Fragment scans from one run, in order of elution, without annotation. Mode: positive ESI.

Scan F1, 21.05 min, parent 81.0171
81.017 100, 65.994 61, 63.007 21, 64.014 5, 64.986 2, 79.054 2

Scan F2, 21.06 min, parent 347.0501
347.051 100, 167.032 24, 203.009 13, 210.893 3, 211.763 2, 112.954 2, 71.085 2, 217.796 2, 204.027 2, 213.095 2, 153.083 2, 125.020 2, 109.001 2, 73.913 2

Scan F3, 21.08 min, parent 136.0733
136.076 100, 108.081 25, 63.023 14

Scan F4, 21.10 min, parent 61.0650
61.065 100, 61.084 15, 61.011 12, 61.040 6

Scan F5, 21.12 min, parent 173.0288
159.013 100, 173.029 28, 144.998 11, 130.982 10, 156.998 5, 116.966 4, 155.071 2

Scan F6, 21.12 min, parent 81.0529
81.053 100, 65.994 92, 63.007 32, 64.014 8, 64.986 3, 79.054 2

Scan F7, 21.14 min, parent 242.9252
180.063 100, 197.090 28, 106.951 5

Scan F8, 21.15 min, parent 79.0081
63.998 100, 61.011 35, 62.019 8, 62.990 4

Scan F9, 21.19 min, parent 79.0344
63.998 100, 61.011 35, 62.019 9, 62.990 4

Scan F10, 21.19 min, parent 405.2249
405.224 100, 64.978 11, 200.952 6, 348.024 5, 168.901 5, 229.127 5, 337.080 5, 214.061 5, 398.759 5, 263.106 5, 105.084 4, 395.361 4

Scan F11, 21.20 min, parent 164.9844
119.019 100, 137.030 40, 133.035 40, 151.045 14, 101.008 12, 105.003 12, 104.964 10, 86.993 7, 122.974 7, 109.101 6, 136.990 5, 137.096 4, 123.014 4, 147.081 4, 118.979 4, 119.086 4, 68.982 4, 118.962 3, 95.086 3, 75.923 3, 132.958 3, 109.035 3, 147.118 3, 90.948 3, 100.952 3, 132.085 3, 58.938 3, 142.958 3, 157.129 3, 114.118 2, 69.932 2

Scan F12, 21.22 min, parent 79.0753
63.998 100, 61.011 33, 62.019 8, 62.990 4

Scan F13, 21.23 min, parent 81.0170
81.017 100, 65.994 59, 63.007 21, 64.014 5, 64.986 2, 79.054 1

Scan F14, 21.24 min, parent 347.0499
347.051 100, 167.032 18, 203.009 10, 210.894 4, 185.043 3, 209.100 3, 345.019 2, 233.267 2, 51.920 2, 65.914 2

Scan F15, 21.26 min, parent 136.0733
136.076 100, 116.096 21, 118.074 20

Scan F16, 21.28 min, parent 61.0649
61.065 100, 61.084 19, 61.011 16, 61.040 5

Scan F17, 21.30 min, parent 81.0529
81.053 100, 65.994 84, 63.007 29, 64.014 7, 64.986 3, 79.054 2

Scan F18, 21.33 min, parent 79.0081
63.998 100, 61.011 35, 62.019 9, 62.990 4

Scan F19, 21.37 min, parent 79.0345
63.998 100, 61.011 34, 62.019 9, 62.990 3

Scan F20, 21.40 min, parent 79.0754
63.998 100, 61.011 34, 62.019 9, 62.990 4

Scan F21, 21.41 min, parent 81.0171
81.017 100, 65.994 61, 63.007 22, 64.014 5, 64.986 2, 79.054 2

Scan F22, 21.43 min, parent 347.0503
347.051 100, 167.032 22, 203.008 12, 185.042 3, 210.893 3, 311.073 2, 312.947 2, 223.027 2, 72.925 2, 60.905 2, 238.849 1, 105.963 1, 66.902 1

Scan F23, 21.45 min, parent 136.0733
136.022 100, 136.062 45, 136.112 15, 136.076 9

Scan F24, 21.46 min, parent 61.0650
61.065 100, 61.084 17, 61.011 12, 61.040 5

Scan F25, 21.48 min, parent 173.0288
159.013 100, 173.029 25, 144.998 10, 130.982 10, 156.998 5, 116.966 4

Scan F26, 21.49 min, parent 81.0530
81.053 100, 65.994 65, 63.007 23, 64.014 5, 79.054 2, 64.986 2

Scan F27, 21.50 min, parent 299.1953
299.196 100, 62.982 4, 255.132 4, 82.108 3, 95.086 2, 57.070 2, 279.900 2, 91.936 2, 58.999 2, 63.060 2, 62.960 2, 164.993 2, 60.989 2

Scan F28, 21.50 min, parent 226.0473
226.048 100, 120.056 7, 107.049 6, 191.180 5, 109.101 4, 69.070 4, 209.191 3, 83.085 3, 54.929 3, 81.070 3, 95.086 3, 194.052 2, 90.090 2, 78.977 2, 53.999 2, 89.035 2, 76.990 2, 93.943 2

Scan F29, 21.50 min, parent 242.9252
180.063 100, 197.090 28, 106.951 4

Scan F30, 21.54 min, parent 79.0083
63.998 100, 61.011 35, 62.019 9, 62.990 4

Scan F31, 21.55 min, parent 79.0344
63.998 100, 61.011 34, 62.019 9, 62.990 4

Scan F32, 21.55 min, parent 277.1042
277.102 100, 95.049 10, 69.070 9, 203.107 9, 260.110 8, 95.086 8, 206.019 7, 184.167 7, 105.070 7, 72.948 7, 158.180 6, 69.980 6, 52.080 6

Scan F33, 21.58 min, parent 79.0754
63.998 100, 61.011 34, 62.019 8, 62.990 4

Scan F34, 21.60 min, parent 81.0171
81.017 100, 65.994 59, 63.007 21, 64.014 5, 64.986 2, 79.054 1

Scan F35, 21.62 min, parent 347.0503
347.051 100, 167.032 23, 203.009 14, 210.893 6, 208.170 5, 185.042 4, 305.817 2, 75.932 2, 62.899 2, 106.146 2, 181.784 2

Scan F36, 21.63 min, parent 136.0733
136.076 100, 108.081 20, 107.073 17, 126.134 14

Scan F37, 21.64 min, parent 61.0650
61.065 100, 61.084 19, 61.011 12, 61.040 5

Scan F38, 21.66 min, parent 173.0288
159.013 100, 173.029 25, 144.998 9, 130.982 8, 116.966 5, 156.998 5

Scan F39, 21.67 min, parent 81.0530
81.053 100, 65.994 81, 63.007 28, 64.014 7, 64.986 3, 79.054 3

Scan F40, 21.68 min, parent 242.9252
180.063 100, 197.090 26, 106.951 6, 109.102 3

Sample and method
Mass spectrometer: Q Exactive HF
This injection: extract: solid-phase extraction (HLB disk), acetonitrile/water 10:90; setting: river, Luxembourg monitoring; material: river surface water; method: LC-HRMS Q Exactive HF, positive mode
Dataset: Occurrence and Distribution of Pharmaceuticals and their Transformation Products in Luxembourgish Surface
